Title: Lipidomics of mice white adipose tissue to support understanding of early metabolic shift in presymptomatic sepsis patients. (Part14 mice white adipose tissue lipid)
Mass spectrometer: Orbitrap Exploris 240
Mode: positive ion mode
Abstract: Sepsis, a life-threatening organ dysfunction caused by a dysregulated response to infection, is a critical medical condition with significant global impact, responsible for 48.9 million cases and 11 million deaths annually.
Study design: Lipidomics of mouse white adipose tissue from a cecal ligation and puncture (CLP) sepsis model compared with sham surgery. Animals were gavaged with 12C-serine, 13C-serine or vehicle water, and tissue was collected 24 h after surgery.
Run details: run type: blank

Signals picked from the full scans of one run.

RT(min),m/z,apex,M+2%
17.91,1076.762,7.3e4,-
17.91,892.297,5.8e4,-
17.91,1091.744,5.3e4,-
17.91,1188.378,4.9e4,-
17.93,803.589,9.5e4,-
17.93,817.276,7.4e4,-
17.93,569.419,6.6e4,-
17.93,978.944,5.8e4,-
17.93,934.029,5.7e4,-
17.93,981.597,5.5e4,-
17.93,821.107,5.1e4,-
17.94,836.216,7.8e4,-
17.94,777.576,6.7e4,-
17.94,794.584,6.2e4,-
17.94,908.863,6.0e4,-
17.94,1043.772,5.4e4,-
17.95,1014.252,9.1e4,-
17.95,513.322,7.7e4,-
17.95,663.167,5.7e4,-
17.95,298.347,5.3e4,-
17.95,731.036,5.3e4,-
17.95,740.885,5.0e4,-
17.96,791.588,1.0e5,-
17.96,1063.786,7.9e4,-
17.96,869.647,7.7e4,-
17.96,837.617,5.8e4,-
17.96,256.300,5.4e4,-
17.96,998.290,5.2e4,-
17.96,516.374,5.2e4,-
17.96,465.128,5.0e4,-
17.97,587.869,5.1e4,-
17.98,798.595,1.0e5,-
17.98,875.986,6.6e4,-
17.98,403.353,5.5e4,-
17.99,788.681,6.6e4,-
17.99,833.606,5.5e4,-
18.00,895.000,9.0e4,-
18.00,848.628,8.1e4,-
18.00,537.148,6.4e4,-
18.00,826.606,6.0e4,-
18.00,439.382,5.5e4,-
18.00,520.436,5.3e4,-
18.00,643.819,5.0e4,-
18.01,978.762,6.7e4,-
18.01,551.345,6.2e4,-
18.01,628.464,5.5e4,-
18.01,673.493,5.4e4,-
18.01,782.583,5.4e4,-
18.01,705.519,5.2e4,-
18.02,909.556,6.5e4,-
18.02,914.678,6.4e4,-
18.02,767.562,5.7e4,-
18.04,760.058,6.2e4,-
18.04,687.507,5.8e4,-
18.04,257.197,5.3e4,-
18.05,855.971,7.8e4,-
18.05,1013.750,7.3e4,-
18.05,523.205,6.2e4,-
18.05,953.042,6.1e4,-
18.05,757.648,6.1e4,-
18.05,703.508,5.3e4,-
18.05,508.457,5.0e4,-
18.06,856.636,7.9e4,-
18.06,746.561,7.4e4,-
18.06,772.569,7.4e4,-
18.06,891.650,7.1e4,-
18.06,786.578,6.4e4,-
18.06,1130.333,6.2e4,-
18.06,666.687,6.1e4,-
18.06,686.203,5.8e4,-
18.06,604.456,5.4e4,-
18.06,529.414,5.1e4,-
18.07,864.526,1.0e5,-
18.07,779.239,8.7e4,-
18.07,920.559,5.5e4,-
18.08,719.536,7.6e4,-
18.08,643.151,6.3e4,-
18.08,847.618,5.6e4,-
18.08,205.086,5.1e4,-
18.09,784.573,8.4e4,-
18.09,801.589,7.4e4,-
18.10,878.643,5.6e4,-
18.11,956.709,7.4e4,-
18.11,554.427,7.3e4,-
18.11,741.547,7.2e4,-
18.11,659.514,5.3e4,-
18.11,717.522,5.2e4,-
18.11,934.028,5.0e4,-
18.12,753.063,1.7e5,-
18.12,402.358,6.0e4,-
18.12,821.503,5.5e4,-
18.12,653.408,5.4e4,-
18.13,825.603,6.4e4,-
18.13,1071.793,6.3e4,-
18.15,835.617,5.9e4,-
18.15,820.601,5.8e4,-
18.15,406.389,5.7e4,-
18.15,439.382,5.6e4,-
18.15,820.277,5.3e4,-
18.16,604.790,7.1e4,-
18.16,540.411,6.9e4,-
18.16,734.528,6.7e4,-
18.16,551.345,6.0e4,-
18.16,905.658,5.3e4,-
18.17,485.387,6.4e4,-
18.17,894.999,6.4e4,-
18.18,792.574,6.3e4,-
18.18,631.393,5.7e4,-
18.18,807.591,5.6e4,-
18.18,613.164,5.6e4,-
18.18,587.869,5.4e4,-
18.19,711.398,9.4e4,-
18.19,1101.816,5.6e4,-
18.20,803.589,9.8e4,-
18.20,624.236,6.2e4,-
18.20,1034.824,6.1e4,-
18.20,800.716,6.0e4,-
18.20,834.615,5.9e4,-
18.20,775.568,5.5e4,-
18.22,767.064,8.4e4,-
18.22,762.561,7.9e4,-
18.22,643.151,7.0e4,-
18.22,972.719,6.5e4,-
18.22,1020.990,6.0e4,-
18.22,413.266,5.3e4,-
18.23,1014.751,6.0e4,-
18.23,665.461,5.4e4,-
18.24,840.126,1.4e5,-
18.24,743.546,1.0e5,-
18.24,818.592,9.7e4,-
18.24,687.507,6.8e4,-
18.24,615.454,6.3e4,-
18.24,232.897,5.8e4,-
18.24,953.581,5.8e4,-
18.24,436.262,5.7e4,-
18.24,757.649,5.3e4,-
18.24,569.421,5.3e4,-
18.24,787.077,5.2e4,-
18.24,789.482,5.1e4,-
18.24,523.205,5.0e4,-
18.25,281.051,7.1e4,-
18.25,568.348,6.1e4,-
18.25,1043.773,5.2e4,-
18.27,473.377,2.3e5,-
18.27,811.604,9.9e4,-
18.27,251.185,5.6e4,-
18.27,865.529,5.4e4,-
18.28,914.347,7.4e4,-
18.28,659.481,7.1e4,-
18.28,672.527,7.0e4,-
18.28,663.166,6.2e4,-
18.28,793.581,6.1e4,-
18.28,700.520,5.2e4,-
18.29,487.393,1.6e5,-
18.29,721.207,1.1e5,-
18.29,817.275,8.8e4,-
18.29,796.582,8.5e4,-
18.29,719.535,7.1e4,-
18.29,624.138,6.6e4,-
18.29,952.702,5.8e4,-
18.29,786.576,5.2e4,-
18.30,465.128,5.6e4,-
18.31,806.594,6.3e4,-
18.31,460.365,6.2e4,-
18.31,894.662,6.1e4,-
18.31,549.918,5.9e4,-
18.31,1071.792,5.1e4,-
18.32,779.246,9.9e4,-
18.32,688.520,7.4e4,-
18.32,1076.765,6.2e4,-
18.33,745.878,7.7e4,-
18.33,836.623,7.7e4,-
18.33,710.521,7.1e4,-
18.33,469.296,6.4e4,-
18.34,775.566,7.4e4,-
18.34,834.616,6.0e4,-
18.34,573.359,6.0e4,-
18.34,491.309,5.9e4,-
18.35,753.562,9.8e4,-
18.35,933.693,7.3e4,-
18.35,892.297,5.9e4,-
18.35,999.291,5.7e4,-
18.36,716.520,1.1e5,-
18.36,329.005,8.3e4,-
18.36,857.635,6.5e4,-
18.36,956.707,6.5e4,-
18.36,521.829,6.3e4,-
18.36,741.545,5.7e4,-
18.38,690.500,1.0e5,-
18.38,855.971,7.5e4,-
18.38,687.507,7.5e4,-
18.38,369.429,5.0e4,-
18.39,759.673,9.6e4,-
18.39,718.532,6.3e4,-
18.39,570.423,6.1e4,-
18.39,285.928,5.2e4,-
18.40,543.842,6.8e4,-
18.40,796.917,5.6e4,-
18.40,300.202,5.3e4,-
18.40,981.597,5.3e4,-
